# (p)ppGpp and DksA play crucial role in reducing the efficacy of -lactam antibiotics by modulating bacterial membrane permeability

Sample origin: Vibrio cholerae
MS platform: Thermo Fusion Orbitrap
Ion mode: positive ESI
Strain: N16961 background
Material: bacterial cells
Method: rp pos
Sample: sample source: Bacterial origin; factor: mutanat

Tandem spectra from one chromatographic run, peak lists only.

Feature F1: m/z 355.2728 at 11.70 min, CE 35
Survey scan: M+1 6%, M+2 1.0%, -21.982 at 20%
355.274:999 291.153:8 233.156:7 186.066:8 121.023:8 117.915:8 84.103:10

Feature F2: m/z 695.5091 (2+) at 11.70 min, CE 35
762.471:145 761.468:255 759.453:52 686.418:101 685.415:192 550.493:65 549.490:140 530.874:246 530.373:999 529.871:915 523.474:612 523.237:45 511.256:62 510.253:242 467.210:40 450.203:181 449.199:702 448.187:41 447.184:129 432.192:58 431.189:259 430.177:40 429.173:115 375.163:58 210.969:110 197.985:60 192.958:82 179.974:59 154.942:64 136.932:95 109.102:50 95.086:84 85.102:40 83.086:46 81.070:58 71.086:60

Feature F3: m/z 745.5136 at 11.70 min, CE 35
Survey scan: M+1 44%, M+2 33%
699.511:32 625.474:80 607.463:81 604.541:26 415.239:643 414.271:38 387.243:141 369.233:157 331.217:114 327.222:72 313.206:999 295.196:627 195.004:34 131.002:32 112.992:21

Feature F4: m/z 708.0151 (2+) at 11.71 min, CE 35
788.487:27 787.482:98 759.452:41 712.434:31 711.430:97 576.508:23 575.505:109 543.381:409 542.879:999 511.257:22 510.253:148 489.230:43 476.219:90 475.215:750 458.208:62 457.204:474 447.183:104 429.173:89 401.178:42 378.241:38 377.740:138 321.211:42 313.275:20 210.969:56 197.985:44 192.958:48 179.974:34 154.942:23 136.932:44 95.086:24

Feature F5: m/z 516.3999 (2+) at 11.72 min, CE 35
388.247:51 387.243:107 351.763:56 351.262:374 350.761:999 350.259:704 314.210:59 313.275:25 313.206:142 296.199:24 295.196:90 232.147:28 231.646:101 231.144:161 223.050:123 149.012:28 143.017:89 131.002:93 115.022:23 112.530:24 112.029:140 95.086:38 89.006:27 85.102:46 83.086:21 71.086:69 57.070:31

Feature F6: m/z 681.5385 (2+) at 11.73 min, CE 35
1054.070:22 721.570:20 664.460:28 516.863:21 516.400:82 516.360:20 515.899:163 515.397:87 500.287:25 388.246:36 387.243:151 351.763:72 351.262:373 350.761:979 350.259:999 314.210:45 313.275:35 313.206:111 296.199:28 295.194:65 231.646:92 231.144:180 223.050:101 173.534:38 149.012:24 131.002:55 112.530:29 112.029:122 95.086:50 85.102:39 81.070:21 71.086:63 57.070:32

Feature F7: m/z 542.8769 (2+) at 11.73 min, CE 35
788.484:40 787.483:155 759.451:47 712.435:72 711.431:215 576.510:53 575.506:160 542.879:198 511.256:32 510.253:215 489.230:66 476.219:130 475.215:999 458.208:83 457.204:575 449.200:27 447.184:137 429.173:133 401.178:62 378.242:85 377.740:238 373.147:26 339.222:40 321.211:74 228.979:38 210.969:113 197.985:73 192.958:84 179.974:53 172.953:25 154.942:66 136.932:94 95.086:31 83.086:20

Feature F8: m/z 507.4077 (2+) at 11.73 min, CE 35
789.819:42 665.313:43 521.026:38 475.239:85 457.160:45 406.100:43 372.267:131 371.266:633 369.541:37 342.772:338 342.270:999 335.118:72 313.274:91 313.206:44 240.596:43 223.155:103 222.992:68 207.072:190 174.397:42 127.083:38 109.102:39 104.040:44 99.567:38 95.086:87 90.593:37 85.101:84 83.140:48 83.086:51 81.070:43 71.086:98 68.637:43 67.223:36 67.055:60 66.073:37 57.070:100 55.485:36

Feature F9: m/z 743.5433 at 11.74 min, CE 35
575.506:22 571.472:65 549.490:90 413.268:490 301.142:36 195.004:999 176.993:37 121.102:20 109.102:23 95.086:54 83.086:30 81.070:47 71.086:23 69.070:35 67.055:26 57.070:23

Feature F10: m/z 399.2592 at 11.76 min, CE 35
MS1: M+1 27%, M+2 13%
399.261:458 381.250:68 371.267:28 313.278:30 264.041:23 168.136:26 161.030:999 150.871:27 143.019:65 133.035:233 131.020:37 129.055:36 115.024:41 111.044:52 101.060:41 60.035:23

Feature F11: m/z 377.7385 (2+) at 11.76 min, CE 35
711.431:40 490.235:23 489.231:85 476.219:216 475.215:999 458.208:145 457.205:569 448.188:22 447.184:97 429.173:91 401.178:60 339.222:60 321.211:114 319.195:26 311.190:22 293.180:28 228.980:75 210.969:246 197.985:74 192.958:145 179.974:47 172.953:80 154.942:212 136.932:263

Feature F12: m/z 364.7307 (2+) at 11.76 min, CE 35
686.418:168 685.415:379 467.210:24 464.218:22 463.215:79 450.203:211 449.199:999 448.188:34 447.184:181 432.192:73 431.189:303 429.174:91 393.173:62 375.162:80 373.148:23 313.206:45 311.190:55 293.180:103 228.979:125 224.985:32 212.984:26 210.969:383 197.985:29 192.958:157 179.974:29 173.534:37 172.953:196 168.958:32 154.942:477 151.097:31 136.932:566 118.921:36 89.060:36 58.065:25

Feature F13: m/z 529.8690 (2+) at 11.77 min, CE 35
833.677:55 762.469:107 761.467:509 759.450:67 749.571:55 686.418:74 685.416:502 589.362:54 549.488:257 529.871:255 510.253:331 503.403:53 463.214:80 450.203:161 449.199:999 447.184:197 431.189:359 429.173:174 393.174:63 384.438:54 375.161:145 364.732:130 346.529:52 327.222:59 311.190:82 267.030:52 228.979:99 210.968:164 197.985:103 192.958:140 179.974:75 172.953:66 154.942:112 136.932:171 89.659:55 67.055:60

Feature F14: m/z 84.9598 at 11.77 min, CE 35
76.112:380 64.329:368 61.355:429 56.965:999 52.193:345 50.612:367

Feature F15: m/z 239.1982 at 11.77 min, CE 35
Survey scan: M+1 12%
239.199:999 150.000:159 149.979:121 130.854:112 127.880:105 81.070:133 67.961:100 59.077:132 57.070:167 52.017:94

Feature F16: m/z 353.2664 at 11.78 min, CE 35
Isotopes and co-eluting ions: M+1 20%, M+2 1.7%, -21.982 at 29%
353.268:999 173.534:14

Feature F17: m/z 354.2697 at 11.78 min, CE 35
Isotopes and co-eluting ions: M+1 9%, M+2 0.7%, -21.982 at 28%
354.271:999 305.020:24 260.203:21 168.978:21 111.124:22 89.979:21 73.896:21

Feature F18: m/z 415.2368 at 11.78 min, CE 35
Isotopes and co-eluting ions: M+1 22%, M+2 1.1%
415.239:159 369.233:163 345.232:21 331.217:109 327.223:93 313.206:999 295.196:468 119.086:39 112.991:31 67.027:20 56.965:74

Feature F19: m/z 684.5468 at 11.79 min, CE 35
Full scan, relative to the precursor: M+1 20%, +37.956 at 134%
603.504:136 354.272:765 353.267:999 263.919:121 238.824:133 156.024:127 120.967:161 114.140:132 85.009:134 57.070:133

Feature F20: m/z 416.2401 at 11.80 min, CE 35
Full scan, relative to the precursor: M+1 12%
416.242:327 342.190:170 314.209:999 313.206:493 296.199:764 295.196:381 269.093:149 248.090:208 213.770:177 210.969:199 208.144:160 192.958:233 139.014:162 136.931:395 124.062:160 103.056:153 79.022:263 75.044:176 56.965:243

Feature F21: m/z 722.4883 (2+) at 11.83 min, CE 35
869.475:21 722.493:59 598.225:27 576.510:41 575.506:186 572.208:39 570.194:44 555.183:20 550.493:999 549.490:386 527.150:31 475.216:80 457.206:53 449.199:35 447.183:35 429.172:30 333.978:22 311.259:21 290.935:46 237.222:31 135.117:48 123.117:34 121.102:53 109.102:68 107.086:20 97.102:48 95.086:127 93.070:29 85.102:35 83.086:75 82.073:20 81.070:112 71.086:75 69.070:71 67.055:63 57.070:31

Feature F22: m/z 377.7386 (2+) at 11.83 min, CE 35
711.430:34 490.234:71 489.231:282 476.219:230 475.215:999 461.200:32 457.204:72 447.184:99 429.174:23 419.189:21 401.178:39 353.237:35 339.222:84 321.211:31 311.191:26 242.995:71 228.979:158 224.985:38 215.995:40 210.969:109 197.985:47 190.964:45 186.969:63 172.953:125 168.958:42 154.942:135 136.932:92

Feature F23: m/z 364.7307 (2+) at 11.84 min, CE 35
686.418:160 685.414:407 467.207:25 463.215:62 450.203:188 449.199:999 448.188:34 447.183:203 432.193:63 431.188:342 430.178:27 429.173:87 393.173:57 375.163:65 313.206:24 311.190:90 293.180:78 228.979:127 224.984:25 212.985:24 210.969:387 203.053:22 197.985:42 192.958:232 179.974:38 174.947:26 172.953:216 168.958:32 154.942:486 151.097:40 136.932:607 118.921:41 58.065:35

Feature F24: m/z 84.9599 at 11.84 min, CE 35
66.921:587 65.978:588 62.078:574 56.965:999

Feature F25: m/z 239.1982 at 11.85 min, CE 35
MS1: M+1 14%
239.199:999 232.980:104 210.035:107 187.839:87 169.098:104 88.003:94 81.070:84

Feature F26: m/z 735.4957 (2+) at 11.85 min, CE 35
895.489:83 754.473:41 735.495:129 711.430:35 613.235:31 598.225:126 580.214:51 576.509:258 575.506:999 570.194:119 555.182:73 549.490:36 527.151:62 509.139:42 476.218:47 475.215:370 458.208:35 457.205:239 447.184:91 429.172:53 416.190:32 401.176:32 321.211:41 308.947:41 290.935:117 136.932:39 135.117:56 121.102:68 109.102:61 97.101:52 95.086:121 93.070:41 83.086:61 81.070:103 69.070:80 67.055:62

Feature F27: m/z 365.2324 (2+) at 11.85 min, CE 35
687.420:41 686.418:116 685.415:292 463.215:64 451.204:27 450.203:190 449.199:999 448.188:34 447.183:174 432.192:68 431.189:309 430.178:22 429.174:90 393.173:54 375.163:91 313.206:33 311.190:81 295.197:22 293.180:74 228.979:103 224.984:22 212.985:29 210.969:350 197.985:32 192.958:204 186.969:31 179.974:39 174.948:26 172.953:193 168.958:21 154.942:473 136.932:525 58.065:22

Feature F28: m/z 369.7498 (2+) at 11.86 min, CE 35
696.456:576 695.454:999 617.206:242 575.506:277 566.705:175 460.240:326 459.238:845 432.209:188 431.206:811 390.503:170 323.244:191 306.282:164 295.213:322 248.679:151 238.033:500 220.023:499 213.002:292 201.079:152 200.017:536 194.991:500 182.007:947 163.997:159 156.975:838 139.641:158 123.734:162 112.703:148 101.491:159 85.101:235 81.070:217 71.086:498 69.070:302 67.054:219 57.450:168 57.070:605 55.295:151 52.597:199

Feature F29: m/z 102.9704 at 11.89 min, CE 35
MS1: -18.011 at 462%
74.100:960 64.905:999 63.967:701 57.017:873

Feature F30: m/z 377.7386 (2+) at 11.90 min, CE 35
711.430:37 489.231:79 476.219:231 475.215:999 458.208:126 457.205:599 448.187:23 447.184:106 429.174:84 401.178:62 339.223:58 322.214:27 321.211:124 293.180:22 228.979:74 224.984:21 210.969:243 197.985:84 192.958:138 179.974:44 172.953:86 161.963:21 154.942:223 136.932:293
